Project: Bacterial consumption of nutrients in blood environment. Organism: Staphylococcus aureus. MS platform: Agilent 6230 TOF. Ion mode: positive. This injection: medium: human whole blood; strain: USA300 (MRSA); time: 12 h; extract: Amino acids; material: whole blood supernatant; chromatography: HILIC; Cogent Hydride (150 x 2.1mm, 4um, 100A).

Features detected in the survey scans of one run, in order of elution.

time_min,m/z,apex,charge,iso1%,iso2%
2.42,482.406,2.1e4,-,-,-
2.42,323.064,1.4e4,-,-,-
2.42,387.158,1.1e4,-,-,-
2.42,181.105,8.8e3,-,-,-
2.42,208.077,8.0e3,-,-,-
2.42,260.172,7.4e3,-,-,-
2.42,245.122,7.1e3,-,-,-
2.44,224.001,3.6e4,-,-,-
2.44,83.060,2.3e4,-,-,-
2.44,376.056,1.3e4,-,-,-
2.44,169.096,1.1e4,-,-,-
2.44,371.000,9.9e3,-,-,-
2.44,523.052,9.8e3,-,-,-
2.44,398.038,8.6e3,-,-,-
2.44,163.979,8.4e3,-,-,-
2.44,408.188,7.0e3,-,-,-
2.44,253.038,6.7e3,-,-,-
2.46,145.098,1.4e4,-,-,-
2.46,144.118,9.4e3,-,-,-
2.46,93.090,9.3e3,-,-,-
2.46,273.022,9.0e3,-,-,-
2.46,348.150,7.1e3,-,-,-
2.46,71.050,6.8e3,-,-,-
2.47,149.115,1.4e4,-,-,-
2.47,258.113,1.4e4,-,-,-
2.47,497.211,1.3e4,-,-,-
2.47,222.104,1.1e4,-,-,-
2.47,462.216,1.1e4,-,-,-
2.47,718.352,1.0e4,-,-,-
2.47,356.121,9.3e3,-,-,-
2.47,474.109,7.7e3,-,-,-
2.47,245.984,7.3e3,-,-,-
2.49,107.104,2.7e4,-,-,-
2.49,114.091,2.7e4,-,-,-
2.49,135.107,1.4e4,-,-,-
2.49,314.306,1.2e4,-,-,-
2.49,226.181,1.1e4,-,-,-
2.49,471.216,8.7e3,-,-,-
2.49,783.497,7.8e3,-,-,-
2.49,519.349,7.6e3,-,-,-
2.51,130.090,2.5e4,-,-,-
2.51,162.145,2.5e4,-,-,-
2.51,131.108,2.5e4,-,-,-
2.51,565.574,1.4e4,-,-,-
2.51,464.319,1.3e4,-,-,-
2.51,400.328,1.2e4,-,-,-
2.51,416.049,1.1e4,-,-,-
2.51,206.140,9.8e3,-,-,-
2.51,235.147,9.1e3,-,-,-
2.51,325.324,7.0e3,-,-,-
2.52,162.144,2.5e4,-,-,-
2.52,185.094,2.0e4,-,-,-
2.52,531.392,1.7e4,-,-,-
2.52,174.140,8.8e3,-,-,-
2.52,55.052,8.8e3,-,-,-
2.54,173.070,1.9e4,-,-,-
2.54,279.163,1.8e4,-,-,-
2.54,515.417,9.4e3,-,-,-
2.54,165.146,7.9e3,-,-,-
2.54,460.313,7.6e3,-,-,-
2.54,165.113,7.4e3,-,-,-
2.56,133.122,3.4e4,-,-,-
2.56,597.292,3.0e4,1,38,-
2.56,73.068,2.7e4,-,-,-
2.56,438.301,2.6e4,1,24,-
2.56,199.182,2.6e4,-,-,-
2.56,365.167,1.3e4,-,-,-
2.56,161.134,1.2e4,-,-,-
2.56,619.273,1.0e4,-,-,-
2.56,385.347,1.0e4,-,-,-
2.56,413.300,1.0e4,-,-,-
2.56,520.434,9.2e3,-,-,-
2.56,880.284,7.4e3,-,-,-
2.56,459.323,7.2e3,-,-,-
2.56,408.346,7.1e3,-,-,-
2.56,698.788,6.7e3,-,-,-
2.57,349.179,3.1e4,-,-,-
2.57,384.351,3.1e4,-,-,-
2.57,391.288,1.6e4,-,-,-
2.57,256.273,1.4e4,-,-,-
2.57,589.469,1.3e4,-,-,-
2.57,221.099,9.8e3,-,-,-
2.57,181.110,9.1e3,-,-,-
2.57,469.115,8.1e3,-,-,-
2.57,882.347,7.2e3,-,-,-
2.59,123.062,3.3e4,-,-,-
2.59,571.276,2.8e4,1,32,-
2.59,216.197,2.0e4,-,-,-
2.59,496.307,1.7e4,-,-,-
2.59,593.262,1.6e4,-,-,-
2.59,123.094,1.6e4,-,-,-
2.59,603.232,1.3e4,-,-,-
2.59,342.333,1.2e4,-,-,-
2.59,458.375,1.2e4,-,-,-
2.59,518.350,9.5e3,-,-,-
2.59,128.107,8.9e3,-,-,-
2.59,319.239,8.8e3,-,-,-
2.59,381.197,8.4e3,-,-,-
2.59,280.164,7.6e3,-,-,-
2.59,753.380,7.1e3,-,-,-
